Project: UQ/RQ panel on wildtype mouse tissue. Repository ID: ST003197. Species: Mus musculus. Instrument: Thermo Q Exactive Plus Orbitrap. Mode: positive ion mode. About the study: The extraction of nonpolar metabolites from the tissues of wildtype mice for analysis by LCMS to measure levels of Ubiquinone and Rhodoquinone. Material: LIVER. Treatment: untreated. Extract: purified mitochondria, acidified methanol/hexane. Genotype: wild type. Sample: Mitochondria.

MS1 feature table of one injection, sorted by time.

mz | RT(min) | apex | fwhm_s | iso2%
750.5 | 5.04 | 9.5e4 | 6 | -
752.5 | 5.04 | 7.8e4 | 9 | -
905.8 | 5.04 | 7.8e4 | 10 | -
648.8 | 5.04 | 5.7e4 | 4 | -
800.5 | 5.04 | 5.6e4 | 6 | -
813.6 | 5.04 | 4.8e4 | 5 | -
705.5 | 5.04 | 4.7e4 | 5 | -
857.7 | 5.04 | 4.6e4 | 7 | -
677.1 | 5.04 | 4.5e4 | 2 | -
626.6 | 5.04 | 3.8e4 | 4 | -
677.6 | 5.04 | 3.7e4 | 3 | -
735.7 | 5.04 | 3.2e4 | 6 | -
802.5 | 5.04 | 3.0e4 | 7 | -
627.6 | 5.04 | 2.8e4 | 3 | -
950.8 | 5.04 | 2.2e4 | 9 | -
787.6 | 5.05 | 6.0e4 | 5 | -
693.7 | 5.05 | 5.8e4 | 4 | -
901.7 | 5.05 | 5.3e4 | 29 | -
854.7 | 5.05 | 3.7e4 | 9 | -
732.7 | 5.05 | 3.3e4 | 4 | -
833.6 | 5.05 | 3.0e4 | 5 | -
834.7 | 5.05 | 2.9e4 | 4 | -
733.7 | 5.05 | 2.7e4 | 4 | -
721.7 | 5.05 | 2.3e4 | 6 | -
835.2 | 5.05 | 2.1e4 | 4 | -
648.9 | 5.06 | 4.7e4 | 4 | -
801.5 | 5.06 | 4.6e4 | 6 | -
855.2 | 5.06 | 3.0e4 | 6 | -
834.2 | 5.06 | 2.4e4 | 5 | -
840.7 | 5.06 | 2.4e4 | 9 | -
765.7 | 5.06 | 1.7e4 | 7 | -
633.5 | 5.07 | 1.0e5 | 4 | -
686.4 | 5.07 | 5.9e4 | 7 | -
703.4 | 5.07 | 3.4e4 | 8 | -
846.7 | 5.07 | 1.6e4 | 6 | -
927.7 | 5.08 | 9.2e4 | 15 | -
832.7 | 5.08 | 2.8e4 | 6 | -
734.7 | 5.08 | 2.6e4 | 11 | -
884.2 | 5.08 | 2.5e4 | 5 | -
817.7 | 5.08 | 2.4e4 | 7 | -
